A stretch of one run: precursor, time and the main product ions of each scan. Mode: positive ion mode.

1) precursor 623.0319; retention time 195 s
289.944:6 290.928:4 331.954:12 351.960:7 373.963:4 393.970:21 395.966:4 413.978:14 415.972:13 455.986:18 457.983:5 475.993:22 477.989:37 478.988:5 540.005:98 541.009:12 558.016:28 623.031:100

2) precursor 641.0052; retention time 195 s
112.111:3 139.004:3 320.992:3 321.135:3 327.997:3 359.991:3 413.121:3 444.496:2 455.983:6 467.187:3 479.992:3 540.001:6 581.977:4 582.013:5 602.023:100 603.030:8 604.028:3 641.000:6

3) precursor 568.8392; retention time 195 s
129.106:7 213.084:9 226.093:5 226.116:13 230.115:100 231.119:12 305.150:7 335.166:6 355.192:6 359.194:6 425.295:7 452.267:6 453.290:7 468.234:8 470.289:5 480.242:6 553.355:5

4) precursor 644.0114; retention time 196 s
331.949:12 350.945:10 413.985:8 455.953:8 455.992:19 499.991:9 518.002:16 538.002:14 540.006:20 542.008:10 563.013:12 582.031:12 602.024:100 603.023:13 604.019:10 620.974:10 639.977:9 644.013:70

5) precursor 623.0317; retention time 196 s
289.942:6 290.930:4 331.953:9 333.950:4 351.959:9 353.955:5 393.969:19 413.976:12 415.973:15 455.987:21 457.983:6 475.992:21 477.990:38 478.991:5 540.006:99 541.010:13 558.017:31 623.031:100

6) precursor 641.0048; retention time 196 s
190.973:2 301.008:3 329.964:3 336.964:3 385.176:2 394.972:2 455.972:4 518.002:4 521.983:3 540.000:4 541.996:2 579.936:2 582.019:6 602.026:100 602.937:3 603.031:12 622.033:5 641.000:12

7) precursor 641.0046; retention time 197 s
217.133:2 280.974:2 331.948:3 458.036:2 506.277:2 518.005:5 521.981:4 540.007:9 542.007:3 582.033:6 601.873:2 602.022:100 602.932:3 603.028:7 604.031:5 619.972:2 621.317:2 622.012:2

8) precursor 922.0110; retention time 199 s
301.071:14 303.085:8 320.109:6 406.050:6 508.085:6 556.868:5 624.028:5 760.741:5 922.016:100

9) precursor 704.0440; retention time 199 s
301.109:6 337.210:7 403.045:5 582.038:7 597.958:6 602.030:32 604.028:5 644.014:100 698.010:7

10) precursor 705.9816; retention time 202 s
129.107:4 175.024:4 289.905:5 391.991:4 449.026:4 453.209:4 500.346:4 561.142:4 566.264:6 602.021:14 622.026:7 643.943:5 644.012:100 644.877:4 645.027:7 650.892:5 705.987:21

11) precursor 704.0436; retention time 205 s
200.141:7 224.145:6 484.749:5 498.904:5 518.004:5 563.010:5 582.018:5 583.068:7 599.969:6 602.024:25 609.098:7 622.028:8 644.015:100 645.018:18 645.061:6 646.335:8 657.971:5 685.958:9

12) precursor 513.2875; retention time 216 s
120.078:18 171.151:34 181.097:9 195.110:24 199.145:16 201.144:8 208.107:9 217.132:12 245.113:100 246.116:16 342.178:36 358.211:11 375.245:8 427.263:10 455.264:26 456.265:11 472.294:22 473.278:10

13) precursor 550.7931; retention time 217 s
136.079:9 155.085:15 183.149:22 213.089:16 217.132:12 230.115:100 231.115:9 235.144:7 240.166:9 245.127:10 251.148:8 263.136:6 267.110:6 337.221:39 338.245:11 365.222:14 438.447:7 494.005:12

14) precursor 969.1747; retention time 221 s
156.010:5 311.079:24 312.090:6 333.061:28 335.056:6 355.046:23 362.873:5 371.028:5 385.047:57 386.050:8 387.056:8 504.573:4 659.103:100 660.115:23 661.090:16 661.128:12 681.079:5 719.514:4

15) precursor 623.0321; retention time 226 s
125.992:5 289.943:8 291.939:5 331.953:11 351.960:10 353.955:5 393.971:22 413.977:14 415.973:14 455.988:20 457.982:7 475.995:26 477.990:39 478.991:5 540.006:100 541.011:13 558.017:33 623.032:99

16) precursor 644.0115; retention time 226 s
192.901:6 255.072:6 286.729:7 344.209:7 374.873:6 393.979:16 473.992:6 517.990:10 520.005:8 522.009:8 542.017:7 582.018:12 602.021:100 603.025:38 604.032:8 619.962:8 639.968:11 644.016:54

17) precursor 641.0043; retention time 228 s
188.018:7 295.116:4 354.946:4 383.011:4 456.005:5 500.992:4 517.995:5 539.994:10 581.897:4 582.009:5 602.025:100 603.034:33 604.041:7 620.963:4 622.018:4 631.011:4 637.980:4 641.007:18

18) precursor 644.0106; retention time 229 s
121.017:5 186.172:5 290.924:5 310.006:5 391.978:7 393.970:10 455.982:6 518.006:6 519.999:8 539.998:6 562.021:5 582.022:23 602.025:100 603.026:11 604.023:7 637.981:7 639.970:7 644.015:55

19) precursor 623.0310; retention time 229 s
289.943:6 329.956:4 331.952:11 351.960:8 373.962:4 393.970:22 413.977:15 415.971:13 455.987:17 457.984:6 475.992:21 477.989:37 478.985:5 540.005:100 541.010:10 558.015:30 559.016:4 623.030:94

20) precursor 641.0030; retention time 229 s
139.992:4 353.003:3 434.971:3 455.983:4 507.320:4 513.893:3 518.009:4 562.017:4 572.240:4 582.009:7 601.866:5 601.963:6 602.025:100 602.966:5 603.030:22 622.043:6 637.967:6 641.011:17

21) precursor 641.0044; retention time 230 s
141.072:2 204.064:2 209.121:3 329.008:3 393.970:3 436.881:3 455.992:3 499.980:2 518.005:5 537.999:3 540.000:9 562.010:3 562.067:3 582.026:8 602.026:100 603.029:11 604.032:6 641.011:12

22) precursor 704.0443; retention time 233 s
310.951:6 353.020:6 366.118:6 421.991:5 458.098:6 497.167:5 582.005:6 593.967:6 602.019:25 622.022:11 644.013:100 645.016:21 646.013:7 688.009:7

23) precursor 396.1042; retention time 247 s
152.048:6 154.988:6 169.063:29 185.055:9 191.969:6 204.034:100 205.042:32 206.031:21 218.044:7 220.030:90 221.024:7 222.029:13 256.993:7 267.993:12 287.946:7 299.982:6 331.211:9 337.205:10

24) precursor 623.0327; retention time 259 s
289.942:5 290.929:4 329.960:4 331.952:10 351.961:8 353.956:5 393.971:22 413.976:12 415.973:14 455.987:18 457.984:5 475.993:19 477.989:35 540.006:100 541.011:12 558.017:33 559.018:4 623.032:98

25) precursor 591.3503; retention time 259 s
105.071:3 117.071:2 191.086:3 233.132:22 234.136:5 278.190:100 279.194:25

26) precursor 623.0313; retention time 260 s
289.942:6 331.954:10 351.959:7 353.957:4 393.972:19 395.967:4 413.976:13 415.972:11 455.987:18 457.983:5 475.994:21 477.990:35 540.006:100 541.009:12 558.016:31 559.019:4 623.031:95

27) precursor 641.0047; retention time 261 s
200.974:3 278.191:6 350.097:4 384.840:3 461.000:3 475.092:3 477.980:6 517.994:3 518.031:3 540.032:6 582.004:4 593.670:3 601.814:3 602.026:100 603.025:16 604.025:4 619.969:5 641.005:14

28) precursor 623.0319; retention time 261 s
289.943:9 291.939:5 331.954:13 351.959:9 353.955:5 373.963:6 393.971:24 413.977:14 415.972:17 455.988:22 457.983:6 475.993:24 477.989:40 478.984:6 540.006:100 541.011:12 558.016:32 623.031:99

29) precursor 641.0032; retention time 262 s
187.971:5 231.107:6 275.153:5 337.193:5 351.926:5 393.969:5 411.183:4 444.051:4 473.025:4 479.008:5 502.005:6 540.008:6 582.007:5 602.029:100 603.014:17 604.026:4 637.971:5 641.001:31

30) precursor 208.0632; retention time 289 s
101.064:37 134.100:22 136.111:25 147.036:25 165.108:25 167.074:22 184.114:100 185.121:22 189.131:26

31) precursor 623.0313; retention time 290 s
287.948:5 289.945:5 322.105:20 331.955:10 351.961:8 393.971:20 413.978:12 415.974:12 455.988:18 457.982:5 475.995:20 477.989:35 478.990:5 540.006:97 541.010:11 558.017:29 559.022:5 623.032:100

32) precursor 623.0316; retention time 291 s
287.949:5 289.942:7 290.926:5 331.954:14 351.961:9 393.970:22 413.977:15 415.972:14 455.987:20 457.983:7 475.994:23 477.989:40 478.990:5 540.006:100 541.009:11 558.016:33 559.023:5 623.032:96

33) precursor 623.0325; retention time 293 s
287.948:5 289.943:7 331.953:13 351.959:8 353.955:6 373.965:5 393.970:23 395.967:5 413.978:15 415.972:13 455.987:19 457.984:6 475.994:23 477.988:41 540.006:100 541.008:13 558.016:36 623.031:96

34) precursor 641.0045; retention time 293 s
128.955:7 292.003:7 323.888:8 330.997:7 446.245:7 455.986:7 484.929:8 488.801:7 491.005:8 504.003:7 538.001:8 539.996:11 582.025:11 602.023:100 603.032:27 604.002:7 619.955:10 622.030:10

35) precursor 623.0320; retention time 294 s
287.946:5 289.943:8 290.926:5 331.954:11 351.960:9 353.955:6 393.969:23 413.976:16 415.972:17 455.988:21 457.986:7 475.993:24 477.988:38 478.988:5 540.006:100 541.009:11 558.018:34 623.032:93

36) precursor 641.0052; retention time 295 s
168.001:4 268.911:4 313.068:5 315.281:4 355.015:4 395.466:4 455.984:8 471.900:4 540.972:4 543.032:4 582.018:6 583.054:4 601.949:5 602.023:100 603.028:15 604.895:4 630.982:4 641.008:15

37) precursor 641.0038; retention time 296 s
134.977:5 174.955:5 191.013:6 255.246:6 271.920:6 292.996:5 306.909:5 330.968:5 517.997:13 525.349:6 539.999:10 562.007:7 582.010:7 602.024:100 602.957:5 603.026:11 617.979:8 640.995:11

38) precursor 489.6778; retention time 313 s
268.097:8 286.107:3 314.087:10 319.096:8 328.102:31 329.104:2 333.112:40 334.111:4 342.118:100 343.121:10 388.106:3 489.678:10

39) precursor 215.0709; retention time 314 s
97.994:17 135.077:9 139.029:25 151.111:8 162.091:9 170.066:9 184.113:62 200.041:10 204.070:9 212.082:10 212.108:100 213.104:13

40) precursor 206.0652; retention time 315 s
96.080:37 97.975:50 105.069:46 173.048:41 182.986:58 184.114:100 187.048:45

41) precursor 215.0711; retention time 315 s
104.014:24 131.931:21 132.971:21 139.030:64 145.071:24 161.091:18 165.086:22 184.112:96 190.946:29 192.098:17 197.078:21 212.104:100 213.122:38 215.075:19

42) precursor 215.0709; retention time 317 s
97.104:18 113.965:22 118.063:17 139.088:22 147.048:24 172.982:16 184.110:30 188.972:14 198.088:15 207.073:18 212.107:100 213.115:29

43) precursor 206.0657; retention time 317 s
135.058:68 139.026:63 149.105:57 163.002:80 163.092:90 185.101:74 186.060:73 204.067:100

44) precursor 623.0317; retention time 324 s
287.948:5 289.942:8 291.940:4 331.954:14 351.959:11 353.956:5 393.970:24 413.976:14 415.970:14 455.987:20 457.984:6 475.992:23 477.988:38 478.983:4 540.006:100 541.009:10 558.017:32 623.031:85

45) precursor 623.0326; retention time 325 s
269.938:5 289.944:7 329.957:5 331.954:11 351.959:9 353.958:7 393.970:20 413.977:15 415.972:14 455.986:20 457.985:6 475.993:21 477.989:39 478.990:6 540.006:100 541.009:11 558.019:31 623.032:94

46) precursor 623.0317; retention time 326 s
125.993:5 269.937:5 289.943:9 331.953:14 333.948:5 351.959:10 373.963:6 393.970:25 413.976:14 415.972:14 455.988:20 457.982:7 475.993:24 477.989:38 540.005:100 541.010:10 558.016:36 623.032:88

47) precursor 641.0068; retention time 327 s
188.954:6 229.937:6 343.124:7 399.240:7 410.831:5 471.075:5 478.979:6 499.144:7 518.002:5 523.410:7 539.997:9 562.017:5 581.986:6 602.024:100 603.035:8 603.073:6 637.974:9

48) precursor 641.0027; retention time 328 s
223.085:6 270.988:6 274.930:6 324.882:8 538.017:6 540.004:7 541.845:7 557.289:7 602.029:100 603.014:9 641.002:12

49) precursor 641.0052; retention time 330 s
252.893:7 303.176:8 373.854:7 413.155:7 454.011:8 455.997:11 462.076:6 466.029:6 471.040:6 480.982:8 519.992:11 557.606:7 575.012:7 601.951:7 602.023:100 603.000:11 603.034:11 640.998:19

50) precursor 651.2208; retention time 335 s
336.116:14 337.103:100 338.104:23 339.113:2

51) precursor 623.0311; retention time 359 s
287.946:5 289.944:8 290.926:5 331.953:13 351.959:11 353.956:5 393.969:23 413.976:14 415.972:14 455.986:21 457.982:5 475.994:24 477.990:40 478.988:6 540.006:100 541.007:14 558.016:33 623.031:89

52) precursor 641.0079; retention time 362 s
157.074:29 290.995:31 297.055:26 301.220:29 323.009:26 324.905:29 326.184:26 336.123:25 352.951:29 360.896:24 377.155:26 439.183:25 446.871:32 479.897:35 519.133:25 579.080:35 602.022:100 603.022:35

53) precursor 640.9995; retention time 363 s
184.075:31 288.989:25 310.016:26 328.070:28 466.161:26 519.032:28 556.065:28 562.007:29 602.025:100 603.353:24 606.256:25

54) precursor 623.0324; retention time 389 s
125.992:5 289.943:8 291.939:5 331.954:12 351.958:10 393.972:26 395.965:6 413.977:16 415.972:13 455.988:23 457.980:7 475.994:23 477.990:44 478.989:6 540.007:98 541.008:12 558.018:33 623.032:100

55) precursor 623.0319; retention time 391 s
269.937:5 289.943:10 329.958:5 331.955:13 351.960:10 393.970:26 395.968:6 413.976:16 415.972:13 455.987:21 457.983:7 475.994:23 477.989:43 478.987:5 540.007:100 541.009:14 558.017:35 623.032:93

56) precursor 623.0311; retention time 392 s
289.941:6 290.926:5 291.938:6 331.953:13 351.961:9 353.956:6 393.969:24 395.967:5 413.976:16 415.972:16 455.987:21 457.984:8 475.993:24 477.989:37 540.006:100 541.008:11 558.016:36 623.032:92

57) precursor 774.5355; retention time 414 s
124.999:3 146.980:2 167.988:3 184.074:100 185.085:2 185.994:6 189.131:2 254.257:2 319.248:2 372.238:2 591.473:2 733.505:2 771.445:2 772.564:3 774.536:17

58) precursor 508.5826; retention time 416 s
116.996:6 124.999:5 158.148:5 212.955:6 256.299:11 360.231:5 371.803:5 373.313:5 425.833:5 508.581:100

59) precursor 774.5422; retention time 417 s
104.109:3 135.118:4 146.981:6 167.978:13 172.955:4 174.959:3 177.127:4 184.073:100 185.075:14 185.989:4 222.116:3 325.210:5 405.297:3 478.318:3 591.536:3 774.537:27

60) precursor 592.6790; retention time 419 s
107.962:4 219.027:4 349.279:4 592.678:100

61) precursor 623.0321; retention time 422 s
125.993:5 289.944:8 331.954:9 351.961:10 353.955:6 373.961:5 393.969:30 413.976:17 415.971:14 455.987:19 457.982:7 475.994:24 477.989:38 540.006:100 541.009:12 558.017:35 559.020:5 623.031:90

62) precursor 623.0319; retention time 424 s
269.937:5 289.945:6 291.939:5 331.953:12 333.949:5 351.958:10 393.970:22 413.975:16 415.973:15 455.989:17 457.980:5 475.994:25 477.990:36 478.986:6 540.006:100 541.006:9 558.017:30 623.032:88

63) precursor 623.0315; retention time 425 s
287.946:5 289.943:8 290.926:5 331.954:14 351.959:9 373.967:6 391.973:5 393.971:24 413.978:17 415.972:18 455.987:21 457.985:7 475.993:23 477.988:41 540.006:100 541.008:11 558.016:34 623.031:94

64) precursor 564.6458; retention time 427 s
111.122:6 185.136:5 223.147:6 257.091:5 297.216:6 324.224:7 347.178:5 562.631:6 564.639:100

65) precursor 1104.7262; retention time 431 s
135.116:4 253.281:4 261.029:5 274.964:4 300.294:7 301.974:4 456.403:4 607.336:4 647.609:5 664.641:6 680.650:8 682.568:7 682.637:100 683.642:53 684.642:13 808.587:5 809.578:5 942.659:6

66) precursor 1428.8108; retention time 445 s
184.073:5 423.106:5 508.585:4 666.653:6 682.573:6 682.632:100 683.518:6 683.635:43 684.637:12 701.635:6 807.570:5 808.592:15 809.591:6 942.603:5 942.667:12 943.696:6 1102.432:5 1426.805:5

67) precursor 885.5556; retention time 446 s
95.093:8 109.108:8 143.088:5 265.013:15 283.019:100 284.024:10 341.302:6 473.829:5 504.340:5 532.248:5 563.276:7 603.535:23 604.532:8 623.470:5 626.525:6 782.567:6 800.468:5 885.556:21

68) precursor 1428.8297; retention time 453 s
104.106:6 184.075:10 261.038:13 278.170:6 631.373:5 680.659:5 681.669:7 682.636:100 683.531:7 683.635:54 684.633:15 700.638:5 782.526:6 808.601:16 809.600:7 942.651:17 943.681:8 1104.706:11

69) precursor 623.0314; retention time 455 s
287.945:5 289.943:8 291.939:5 331.953:13 351.961:10 353.955:8 373.964:5 393.970:26 413.974:18 415.970:13 455.988:24 457.984:6 475.992:24 477.990:45 540.005:100 541.008:12 558.015:38 623.031:91

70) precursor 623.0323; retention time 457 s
287.946:5 289.942:9 290.927:6 329.958:6 331.953:12 351.958:10 353.954:5 393.969:25 413.975:19 415.971:14 455.984:18 457.983:7 475.992:23 477.990:38 540.006:100 541.010:12 558.015:36 623.032:86

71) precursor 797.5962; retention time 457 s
146.982:7 177.128:4 184.074:100 185.054:4 185.076:10 208.001:9 265.256:5 599.511:5 724.491:5 749.514:9 782.579:9 783.586:4 784.548:5 786.593:11 786.615:13 787.582:5 788.578:4 795.591:5

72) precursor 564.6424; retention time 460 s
148.029:1 171.086:1 172.111:1 173.115:1 256.301:1 296.341:1 562.636:1 564.641:100

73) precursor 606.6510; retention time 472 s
95.084:8 153.131:6 268.274:9 296.328:7 328.346:10 329.253:6 338.383:9 352.400:5 353.388:5 377.159:6 604.658:6 606.655:100

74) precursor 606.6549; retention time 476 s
97.102:5 137.124:5 160.048:6 195.089:5 219.102:4 221.093:5 222.084:5 250.147:4 267.267:9 296.330:10 324.369:4 352.399:6 356.373:4 491.281:4 590.538:5 590.645:12 606.659:100

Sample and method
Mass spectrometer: maXis
This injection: method: C18 reverse phase, ESI positive, maXis Q-TOF; run type: standard
Study: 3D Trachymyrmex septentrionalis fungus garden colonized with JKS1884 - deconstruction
